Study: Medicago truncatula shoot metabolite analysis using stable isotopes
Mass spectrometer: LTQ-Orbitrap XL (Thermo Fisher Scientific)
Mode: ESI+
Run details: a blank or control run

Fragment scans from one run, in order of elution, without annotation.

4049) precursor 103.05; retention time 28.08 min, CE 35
(81.85, 100%)
(59.92, 89%)
(90.73, 57%)
(82.51, 3%)

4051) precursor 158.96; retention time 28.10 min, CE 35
(96.90, 100%)
(115.01, 20%)
(91.03, 19%)
(118.02, 15%)
(116.92, 11%)
(128.99, 10%)
(112.96, 7%)
(131.10, 7%)
(107.03, 5%)
(138.54, 4%)
(100.98, 4%)
(72.09, 4%)
(114.12, 4%)
(141.11, 4%)
(149.84, 3%)

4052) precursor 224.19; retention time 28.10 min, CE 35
(183.09, 100%)
(207.15, 94%)
(209.26, 78%)
(196.17, 64%)
(182.44, 25%)
(208.06, 15%)
(201.01, 15%)
(195.16, 13%)
(206.19, 10%)
(210.28, 8%)
(179.12, 6%)
(224.14, 6%)
(164.23, 4%)
(178.04, 3%)
(188.16, 3%)
(214.89, 3%)

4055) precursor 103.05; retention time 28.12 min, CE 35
(81.82, 100%)
(60.09, 83%)
(90.76, 50%)
(99.54, 3%)

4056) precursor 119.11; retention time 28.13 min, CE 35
(98.40, 100%)
(109.94, 98%)
(107.22, 66%)
(69.07, 62%)
(118.96, 35%)
(91.01, 30%)
(59.85, 21%)
(104.31, 11%)
(99.10, 7%)
(90.14, 6%)
(96.99, 6%)
(116.25, 6%)
(87.08, 5%)
(104.97, 5%)
(101.10, 5%)
(96.05, 4%)
(102.04, 3%)

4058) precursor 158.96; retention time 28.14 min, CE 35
(96.89, 100%)
(114.95, 23%)
(91.00, 16%)
(116.96, 12%)
(117.90, 11%)
(128.93, 11%)
(112.91, 8%)
(138.34, 7%)
(131.13, 7%)
(114.21, 6%)
(147.21, 5%)
(140.99, 5%)
(100.92, 4%)
(107.03, 4%)

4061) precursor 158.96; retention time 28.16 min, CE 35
(96.96, 100%)
(115.04, 21%)
(90.96, 18%)
(117.93, 17%)
(128.95, 13%)
(113.08, 9%)
(117.00, 9%)
(131.01, 6%)
(137.98, 6%)
(114.03, 5%)
(106.94, 5%)
(100.77, 4%)
(72.03, 3%)

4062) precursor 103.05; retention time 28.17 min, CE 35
(59.92, 100%)
(81.78, 84%)
(90.68, 51%)
(59.10, 4%)
(82.52, 3%)

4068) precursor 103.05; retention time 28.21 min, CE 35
(81.86, 100%)
(59.95, 91%)
(90.76, 57%)

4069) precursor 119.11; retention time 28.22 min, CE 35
(109.95, 100%)
(98.44, 99%)
(68.97, 90%)
(107.31, 63%)
(91.10, 45%)
(118.99, 40%)
(99.18, 18%)
(59.98, 14%)
(97.31, 11%)
(115.89, 9%)
(101.08, 9%)
(104.15, 8%)
(105.00, 7%)
(96.50, 6%)
(78.09, 4%)
(110.57, 3%)
(111.97, 3%)

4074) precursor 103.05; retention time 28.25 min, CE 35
(81.79, 100%)
(59.94, 99%)
(90.74, 57%)

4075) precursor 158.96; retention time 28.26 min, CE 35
(96.85, 100%)
(114.97, 21%)
(117.95, 15%)
(91.00, 14%)
(128.91, 12%)
(113.02, 9%)
(116.98, 9%)
(131.04, 7%)
(114.08, 6%)
(107.01, 5%)
(137.93, 5%)
(147.40, 4%)
(71.96, 4%)
(100.97, 4%)
(138.65, 3%)

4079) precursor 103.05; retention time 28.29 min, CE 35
(60.05, 100%)
(81.81, 92%)
(90.76, 54%)
(82.44, 5%)

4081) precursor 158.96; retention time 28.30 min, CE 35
(96.86, 100%)
(114.99, 17%)
(90.99, 16%)
(118.00, 13%)
(128.96, 11%)
(117.00, 9%)
(112.89, 7%)
(138.05, 6%)
(131.12, 5%)
(147.06, 4%)
(107.01, 4%)
(114.06, 4%)
(141.05, 3%)

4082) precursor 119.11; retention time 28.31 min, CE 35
(98.40, 100%)
(110.00, 71%)
(69.01, 61%)
(107.25, 60%)
(118.86, 38%)
(91.03, 30%)
(60.01, 22%)
(105.36, 7%)
(92.49, 7%)
(104.10, 6%)
(108.02, 6%)
(99.05, 5%)
(100.69, 5%)
(113.03, 4%)
(76.98, 4%)
(87.98, 4%)
(97.30, 3%)

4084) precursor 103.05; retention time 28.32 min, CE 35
(81.51, 100%)
(90.43, 33%)

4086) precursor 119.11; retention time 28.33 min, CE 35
(98.40, 100%)
(109.88, 74%)
(69.09, 72%)
(107.14, 55%)
(91.03, 37%)
(118.94, 16%)
(59.92, 13%)
(97.17, 9%)
(116.00, 8%)
(101.05, 8%)
(104.98, 6%)
(75.03, 5%)
(86.84, 5%)
(99.25, 5%)
(110.58, 4%)
(76.74, 4%)
(103.70, 4%)
(107.86, 3%)

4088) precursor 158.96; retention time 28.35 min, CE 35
(96.98, 100%)
(114.89, 22%)
(90.95, 17%)
(118.02, 14%)
(128.97, 12%)
(113.02, 8%)
(131.19, 8%)
(116.95, 7%)
(138.14, 7%)
(114.05, 5%)
(107.00, 5%)
(72.06, 4%)

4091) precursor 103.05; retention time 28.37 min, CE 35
(59.90, 100%)
(81.89, 96%)
(90.73, 72%)

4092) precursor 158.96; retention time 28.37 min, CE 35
(96.88, 100%)
(114.98, 20%)
(90.90, 14%)
(128.93, 13%)
(117.97, 13%)
(116.93, 10%)
(130.95, 8%)
(112.97, 8%)
(137.89, 4%)
(72.00, 4%)
(146.67, 4%)
(107.04, 4%)
(113.99, 4%)

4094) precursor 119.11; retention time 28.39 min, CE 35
(109.95, 100%)
(107.36, 86%)
(98.61, 79%)
(69.05, 77%)
(91.07, 42%)
(60.05, 36%)
(118.87, 36%)
(97.91, 22%)
(115.93, 22%)
(72.08, 8%)
(101.01, 8%)
(87.12, 7%)
(108.03, 6%)
(75.03, 6%)
(114.47, 6%)
(112.40, 4%)
(76.64, 4%)
(106.04, 3%)

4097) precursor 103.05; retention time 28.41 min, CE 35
(59.95, 100%)
(81.85, 83%)
(90.73, 44%)
(99.67, 3%)

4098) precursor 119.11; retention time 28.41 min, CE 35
(69.05, 100%)
(98.42, 97%)
(110.00, 81%)
(107.24, 70%)
(91.10, 45%)
(118.90, 31%)
(59.96, 26%)
(108.06, 12%)
(100.94, 12%)
(116.01, 8%)
(96.36, 8%)
(111.85, 4%)
(86.37, 3%)
(74.88, 3%)
(103.42, 3%)

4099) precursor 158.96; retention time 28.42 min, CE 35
(96.90, 100%)
(90.94, 23%)
(114.88, 15%)
(118.03, 14%)
(129.02, 13%)
(117.00, 9%)
(113.06, 8%)
(106.98, 6%)
(131.04, 6%)
(138.08, 5%)
(114.15, 4%)
(141.02, 3%)

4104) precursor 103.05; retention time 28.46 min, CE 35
(60.04, 100%)
(81.88, 83%)
(90.75, 49%)

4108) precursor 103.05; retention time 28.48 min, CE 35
(81.52, 100%)
(90.32, 50%)
(90.98, 4%)

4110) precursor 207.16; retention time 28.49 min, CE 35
(151.16, 100%)
(165.13, 65%)
(133.10, 55%)
(145.01, 30%)
(88.96, 28%)
(166.19, 20%)
(189.12, 15%)
(179.15, 7%)
(149.11, 5%)
(161.20, 4%)
(198.25, 4%)
(101.10, 3%)

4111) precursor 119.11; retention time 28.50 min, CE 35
(69.04, 100%)
(110.00, 55%)
(90.95, 47%)
(98.67, 44%)
(118.89, 30%)
(60.06, 24%)
(97.85, 21%)
(107.23, 21%)
(78.35, 8%)
(82.22, 7%)
(116.27, 6%)
(102.16, 5%)
(108.02, 5%)
(69.92, 5%)
(79.00, 4%)
(76.84, 4%)

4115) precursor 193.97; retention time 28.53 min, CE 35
(152.92, 100%)
(135.11, 29%)
(176.11, 10%)
(162.13, 5%)
(58.06, 5%)
(166.13, 4%)
(175.15, 4%)
(184.97, 4%)
(151.15, 3%)

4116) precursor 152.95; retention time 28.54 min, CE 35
(135.12, 100%)
(111.98, 88%)
(111.09, 64%)
(125.09, 34%)
(95.03, 33%)
(107.15, 25%)
(108.91, 22%)
(92.96, 19%)
(126.02, 16%)
(141.21, 15%)
(129.97, 11%)
(97.09, 9%)
(81.06, 9%)
(152.74, 8%)
(127.11, 7%)
(134.23, 6%)
(143.46, 6%)
(124.38, 6%)

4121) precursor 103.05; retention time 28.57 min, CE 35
(81.84, 100%)
(59.90, 93%)
(90.76, 66%)
(100.02, 3%)

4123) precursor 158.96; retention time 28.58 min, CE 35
(96.89, 100%)
(115.01, 22%)
(90.97, 22%)
(117.98, 14%)
(128.96, 13%)
(116.87, 11%)
(113.03, 10%)
(138.30, 6%)
(131.16, 6%)
(114.02, 5%)
(107.05, 4%)
(100.95, 4%)
(71.92, 4%)
(141.18, 3%)
(147.54, 3%)

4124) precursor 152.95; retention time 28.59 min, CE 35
(112.08, 100%)
(135.21, 100%)
(111.09, 88%)
(92.99, 43%)
(95.08, 42%)
(125.12, 35%)
(108.95, 33%)
(107.20, 32%)
(125.86, 26%)
(97.02, 25%)
(134.49, 23%)
(132.82, 17%)
(141.29, 16%)
(131.87, 13%)
(143.73, 13%)
(123.22, 10%)
(110.06, 9%)
(136.22, 9%)

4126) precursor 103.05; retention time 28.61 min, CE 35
(81.48, 100%)
(90.40, 42%)

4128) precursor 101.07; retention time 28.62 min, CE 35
(60.05, 100%)
(58.93, 49%)
(56.99, 4%)

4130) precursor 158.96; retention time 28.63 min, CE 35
(96.89, 100%)
(114.82, 22%)
(90.85, 19%)
(128.88, 12%)
(117.92, 12%)
(116.92, 9%)
(131.03, 7%)
(112.98, 6%)
(147.11, 5%)
(106.97, 5%)
(138.05, 5%)
(141.15, 3%)

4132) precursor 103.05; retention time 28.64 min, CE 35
(81.52, 100%)
(90.40, 32%)

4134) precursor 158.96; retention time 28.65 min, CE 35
(96.94, 100%)
(114.93, 19%)
(90.97, 17%)
(117.89, 14%)
(129.01, 13%)
(117.00, 11%)
(113.04, 9%)
(131.11, 8%)
(137.99, 6%)
(147.21, 6%)
(106.99, 5%)
(114.03, 3%)

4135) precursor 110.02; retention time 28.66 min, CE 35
(89.64, 100%)
(98.38, 35%)

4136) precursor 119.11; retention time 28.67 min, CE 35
(110.03, 100%)
(98.37, 94%)
(69.06, 77%)
(91.07, 50%)
(107.32, 32%)
(119.05, 24%)
(108.03, 20%)
(60.05, 16%)
(116.05, 6%)
(86.58, 5%)
(82.92, 5%)
(57.03, 5%)

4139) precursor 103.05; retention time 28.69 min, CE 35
(59.87, 100%)
(81.83, 95%)
(90.80, 60%)

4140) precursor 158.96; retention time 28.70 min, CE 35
(96.92, 100%)
(90.99, 23%)
(115.03, 17%)
(128.94, 13%)
(118.05, 12%)
(113.02, 12%)
(131.13, 9%)
(116.94, 9%)
(114.18, 7%)
(138.23, 5%)
(147.20, 5%)
(107.04, 4%)
(100.99, 3%)

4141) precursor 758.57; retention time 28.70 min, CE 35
(281.11, 100%)
(502.76, 40%)
(712.72, 36%)
(415.08, 32%)
(355.33, 23%)
(673.32, 22%)
(695.58, 19%)
(737.84, 19%)
(253.72, 18%)
(503.42, 16%)
(740.28, 15%)
(341.13, 15%)
(722.47, 14%)
(331.24, 13%)
(711.57, 12%)
(716.78, 11%)
(358.62, 11%)
(267.16, 11%)

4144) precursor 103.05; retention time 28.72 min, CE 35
(81.51, 100%)
(90.36, 56%)

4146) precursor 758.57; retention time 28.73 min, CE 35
(281.23, 100%)
(502.97, 59%)
(673.81, 51%)
(740.52, 49%)
(573.74, 37%)
(711.65, 31%)
(325.33, 31%)
(611.34, 27%)
(741.26, 26%)
(429.07, 23%)
(672.56, 19%)
(537.17, 16%)
(646.58, 16%)
(298.37, 16%)
(496.31, 15%)
(642.75, 14%)
(712.83, 14%)
(469.33, 14%)

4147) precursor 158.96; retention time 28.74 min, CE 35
(96.89, 100%)
(114.94, 22%)
(91.00, 15%)
(118.00, 12%)
(128.90, 12%)
(112.92, 8%)
(116.95, 7%)
(131.13, 6%)
(138.00, 5%)
(114.03, 4%)
(106.99, 4%)
(146.81, 3%)

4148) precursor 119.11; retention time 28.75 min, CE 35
(109.99, 100%)
(69.00, 75%)
(107.42, 74%)
(98.62, 71%)
(91.12, 40%)
(118.89, 40%)
(59.97, 20%)
(90.51, 9%)
(96.84, 9%)
(86.98, 7%)
(116.30, 6%)
(100.96, 6%)
(105.50, 4%)
(77.08, 3%)

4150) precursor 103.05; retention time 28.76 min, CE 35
(81.55, 100%)
(90.37, 34%)

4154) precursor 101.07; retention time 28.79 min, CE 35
(59.93, 100%)
(58.99, 61%)
(80.39, 5%)
(57.01, 5%)
(83.02, 4%)

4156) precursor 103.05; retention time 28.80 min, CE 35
(81.56, 100%)
(90.38, 31%)

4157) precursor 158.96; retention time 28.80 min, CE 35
(96.95, 100%)
(114.93, 15%)
(118.00, 11%)
(90.95, 11%)
(129.04, 11%)
(113.03, 8%)
(116.96, 7%)
(114.24, 5%)
(131.26, 4%)
(107.03, 4%)
(147.22, 4%)
(141.01, 4%)
(71.89, 3%)
(138.62, 3%)

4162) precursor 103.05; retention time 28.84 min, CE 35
(81.49, 100%)
(90.29, 53%)
(90.97, 4%)

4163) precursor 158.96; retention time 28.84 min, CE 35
(97.00, 100%)
(114.95, 19%)
(90.95, 17%)
(117.99, 16%)
(129.02, 11%)
(116.84, 10%)
(113.02, 8%)
(138.03, 7%)
(114.29, 6%)
(131.10, 5%)
(147.20, 4%)
(141.20, 4%)
(100.96, 3%)

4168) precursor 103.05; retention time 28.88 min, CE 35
(81.53, 100%)
(90.38, 37%)

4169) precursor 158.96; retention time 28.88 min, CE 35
(96.94, 100%)
(115.01, 21%)
(117.98, 14%)
(90.95, 12%)
(117.04, 12%)
(128.89, 10%)
(112.97, 7%)
(146.98, 5%)
(131.12, 5%)
(114.07, 4%)
(137.91, 4%)
(107.00, 4%)
(150.01, 4%)
(141.13, 3%)

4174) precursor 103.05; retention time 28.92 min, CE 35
(81.52, 100%)
(90.35, 35%)

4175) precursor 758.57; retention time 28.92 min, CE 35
(281.19, 100%)
(471.62, 50%)
(502.99, 43%)
(740.13, 41%)
(695.80, 27%)
(545.76, 23%)
(430.24, 22%)
(429.09, 21%)
(267.43, 21%)
(673.20, 21%)
(496.36, 18%)
(299.04, 17%)
(341.28, 16%)
(355.33, 15%)
(674.09, 15%)
(282.94, 13%)
(250.96, 12%)
(712.32, 11%)

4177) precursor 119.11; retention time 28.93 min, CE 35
(98.31, 100%)
(109.97, 78%)
(69.07, 65%)
(107.19, 53%)
(91.13, 27%)
(118.89, 24%)
(60.02, 11%)
(108.11, 8%)
(99.03, 6%)
(103.74, 5%)
(116.07, 3%)
(116.86, 3%)
(110.74, 3%)

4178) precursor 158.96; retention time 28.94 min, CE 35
(96.88, 100%)
(114.94, 19%)
(90.97, 12%)
(128.96, 11%)
(117.99, 10%)
(112.96, 9%)
(130.99, 7%)
(138.18, 6%)
(116.92, 6%)
(114.11, 5%)
(147.22, 4%)
(141.02, 4%)
(106.91, 3%)
(102.00, 3%)

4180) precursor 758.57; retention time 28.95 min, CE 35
(281.09, 100%)
(711.62, 57%)
(740.31, 54%)
(502.96, 53%)
(659.36, 39%)
(673.90, 37%)
(739.06, 36%)
(712.83, 32%)
(503.92, 26%)
(671.83, 24%)
(672.89, 22%)
(723.27, 21%)
(714.89, 19%)
(299.94, 18%)
(741.19, 16%)
(690.88, 16%)
(699.12, 15%)
(221.46, 14%)

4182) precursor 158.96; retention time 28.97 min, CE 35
(96.99, 100%)
(115.04, 15%)
(90.98, 14%)
(117.90, 11%)
(128.90, 10%)
(117.01, 7%)
(131.11, 5%)
(106.94, 5%)
(112.98, 5%)
(141.02, 4%)
(114.01, 4%)
(147.20, 3%)
(100.83, 3%)
(138.25, 3%)

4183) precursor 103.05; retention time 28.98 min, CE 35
(81.86, 100%)
(59.91, 84%)
(90.72, 58%)

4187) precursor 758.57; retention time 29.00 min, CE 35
(281.09, 100%)
(503.27, 31%)
(298.92, 27%)
(673.98, 26%)
(711.91, 22%)
(502.62, 22%)
(695.02, 19%)
(496.70, 16%)
(415.08, 15%)
(614.09, 15%)
(325.09, 14%)
(740.39, 14%)
(644.33, 12%)
(248.98, 11%)
(221.08, 11%)
(673.38, 11%)
(429.23, 9%)
(346.87, 9%)

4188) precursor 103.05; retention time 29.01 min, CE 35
(81.81, 100%)
(59.91, 87%)
(90.77, 62%)
(99.81, 3%)
(102.81, 3%)

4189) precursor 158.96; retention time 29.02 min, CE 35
(96.96, 100%)
(114.92, 22%)
(90.97, 13%)
(118.00, 12%)
(128.95, 10%)
(116.96, 10%)
(138.22, 8%)
(113.03, 7%)
(131.08, 6%)
(114.29, 5%)
(146.83, 4%)
(72.05, 4%)
(141.10, 4%)
(149.51, 4%)

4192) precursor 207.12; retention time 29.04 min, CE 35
(165.10, 100%)
(166.12, 49%)
(151.11, 35%)
(185.19, 24%)
(133.17, 18%)
(167.05, 18%)
(145.19, 13%)
(89.07, 12%)
(193.85, 10%)
(189.07, 8%)
(148.08, 7%)
(186.34, 6%)
(149.09, 6%)
(194.70, 5%)
(196.88, 4%)
(198.29, 3%)
(190.10, 3%)

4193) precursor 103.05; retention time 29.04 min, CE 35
(81.76, 100%)
(60.02, 72%)
(90.75, 58%)

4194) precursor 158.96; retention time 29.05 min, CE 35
(96.89, 100%)
(114.98, 21%)
(90.98, 13%)
(118.02, 10%)
(128.98, 9%)
(117.01, 9%)
(138.24, 7%)
(112.95, 7%)
(147.20, 6%)
(131.06, 6%)
(107.13, 5%)
(114.00, 4%)
(101.00, 3%)

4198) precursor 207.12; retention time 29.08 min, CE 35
(165.12, 100%)
(166.11, 46%)
(151.20, 28%)
(133.01, 18%)
(185.11, 17%)
(167.00, 15%)
(88.99, 10%)
(145.16, 9%)
(189.11, 6%)
(193.87, 6%)
(148.08, 5%)
(186.00, 5%)
(149.15, 5%)
(198.21, 3%)

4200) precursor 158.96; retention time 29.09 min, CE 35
(96.89, 100%)
(115.01, 21%)
(90.97, 16%)
(117.88, 14%)
(128.89, 13%)
(116.94, 11%)
(131.12, 7%)
(138.21, 5%)
(112.99, 5%)
(106.99, 5%)
(141.00, 4%)
(146.91, 4%)
(114.07, 3%)

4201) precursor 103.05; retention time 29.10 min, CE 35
(59.91, 100%)
(81.79, 91%)
(90.71, 51%)

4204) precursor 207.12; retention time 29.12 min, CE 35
(165.13, 100%)
(166.10, 48%)
(151.10, 29%)
(166.95, 19%)
(185.07, 18%)
(133.13, 16%)
(194.03, 13%)
(145.16, 10%)
(89.09, 9%)
(189.07, 7%)
(185.93, 7%)
(148.06, 5%)
(198.33, 5%)
(197.27, 4%)
(149.13, 3%)
(186.86, 3%)

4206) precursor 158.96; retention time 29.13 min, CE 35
(96.92, 100%)
(114.92, 20%)
(91.04, 15%)
(117.92, 14%)
(128.86, 13%)
(116.98, 8%)
(131.08, 6%)
(112.95, 5%)
(107.08, 5%)
(147.07, 4%)
(141.00, 4%)
(138.63, 4%)
(137.99, 4%)
(101.00, 4%)

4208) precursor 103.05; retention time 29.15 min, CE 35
(81.86, 100%)
(59.97, 99%)
(90.72, 64%)
(82.52, 3%)
